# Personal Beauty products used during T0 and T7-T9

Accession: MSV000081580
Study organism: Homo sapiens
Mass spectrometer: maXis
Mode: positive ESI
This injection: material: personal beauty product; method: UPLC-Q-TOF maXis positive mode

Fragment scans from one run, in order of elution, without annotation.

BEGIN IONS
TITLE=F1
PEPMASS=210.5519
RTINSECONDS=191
87.042 53
89.062 100
93.072 61
95.084 88
97.994 86
123.116 81
139.074 75
149.132 41
153.046 76
175.099 78
178.132 98
190.036 97
193.111 93
194.092 49
199.910 27
201.089 75
END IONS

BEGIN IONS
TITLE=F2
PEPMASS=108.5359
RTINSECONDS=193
86.503 28
89.505 21
91.419 18
96.040 34
98.511 100
98.670 8
99.521 14
END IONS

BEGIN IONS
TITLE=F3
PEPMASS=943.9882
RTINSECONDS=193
228.943 23
249.136 23
249.173 8
281.205 11
282.982 16
313.243 15
402.776 17
437.049 29
467.129 23
504.677 16
572.406 12
579.817 16
588.325 16
608.262 17
612.766 12
616.620 13
620.432 19
635.011 17
642.240 9
677.976 15
696.702 13
707.680 9
759.197 9
762.179 15
762.844 14
864.552 12
938.000 8
943.997 100
END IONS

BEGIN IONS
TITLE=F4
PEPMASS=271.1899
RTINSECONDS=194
140.073 33
149.127 32
157.107 11
167.139 29
174.056 33
174.135 11
176.150 38
179.065 28
189.122 28
202.979 34
203.096 22
211.201 24
227.214 21
249.063 19
254.907 20
255.168 30
271.187 100
END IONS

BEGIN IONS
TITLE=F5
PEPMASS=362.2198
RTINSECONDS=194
89.057 27
102.066 15
111.069 27
133.086 100
146.096 39
160.927 23
168.105 43
177.116 40
178.114 26
201.140 29
221.141 44
222.139 34
233.073 26
237.091 24
237.127 28
247.069 20
250.077 29
258.846 30
259.143 16
275.157 22
276.167 27
295.204 23
317.047 16
319.022 28
338.177 42
342.170 21
343.223 15
344.192 26
END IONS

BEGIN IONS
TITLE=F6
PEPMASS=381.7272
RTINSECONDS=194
89.063 95
125.033 49
131.067 46
133.081 80
134.084 36
144.072 44
157.083 76
166.085 100
188.105 56
210.112 46
210.137 41
221.135 53
235.047 52
253.149 31
258.325 35
287.056 35
304.227 37
313.215 37
314.134 45
316.184 38
331.209 43
332.208 40
338.082 35
344.181 48
367.260 33
372.736 46
373.207 49
373.704 58
END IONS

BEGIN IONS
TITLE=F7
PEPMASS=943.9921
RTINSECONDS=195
168.045 37
241.114 20
286.023 3
373.016 18
384.199 16
451.041 27
465.287 19
497.863 25
536.953 21
543.023 8
582.994 19
607.908 23
615.170 18
656.633 26
664.896 32
676.992 22
680.748 35
709.347 18
735.211 6
745.141 18
783.762 27
794.978 29
824.033 13
832.018 22
836.095 9
902.003 24
941.583 32
943.991 100
END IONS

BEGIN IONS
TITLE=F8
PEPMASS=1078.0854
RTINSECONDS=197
89.036 3
154.093 7
157.083 100
157.112 21
158.080 20
267.157 11
319.018 13
408.087 13
500.923 13
543.028 10
622.970 10
625.021 12
628.754 12
661.001 11
707.421 10
758.107 13
768.294 17
830.201 11
854.137 8
859.246 6
871.363 9
872.285 8
898.066 11
900.791 6
922.133 10
929.131 5
999.924 16
END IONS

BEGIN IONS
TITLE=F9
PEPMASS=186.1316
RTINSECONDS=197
99.061 47
127.092 35
133.158 10
144.003 28
145.103 36
153.007 35
162.011 50
162.031 48
163.112 39
181.127 100
END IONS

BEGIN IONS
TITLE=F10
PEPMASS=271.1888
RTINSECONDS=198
97.099 34
167.976 18
181.173 31
201.055 23
204.060 43
225.130 45
227.172 38
230.217 43
234.021 8
247.225 42
251.025 8
251.097 30
255.174 29
255.194 34
271.190 100
END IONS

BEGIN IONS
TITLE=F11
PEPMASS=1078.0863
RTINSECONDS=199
154.095 13
156.970 18
157.049 15
157.083 100
158.082 14
159.096 11
237.005 12
421.248 9
473.752 10
523.336 9
546.639 12
550.261 14
559.858 17
587.049 9
621.761 16
646.096 12
685.144 10
739.438 19
759.444 9
762.833 9
792.856 14
804.750 10
824.153 11
844.371 10
900.792 10
920.789 9
922.014 9
1029.091 10
END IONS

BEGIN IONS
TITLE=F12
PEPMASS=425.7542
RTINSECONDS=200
89.058 40
133.090 43
155.090 47
177.115 31
189.046 36
199.131 45
210.122 46
232.132 47
235.938 31
255.159 42
257.141 31
281.132 45
283.176 34
288.861 46
289.179 42
290.157 50
309.196 28
318.660 45
357.226 31
381.247 29
395.223 40
400.274 36
402.250 40
406.748 51
415.276 45
417.242 100
418.747 32
419.235 27
END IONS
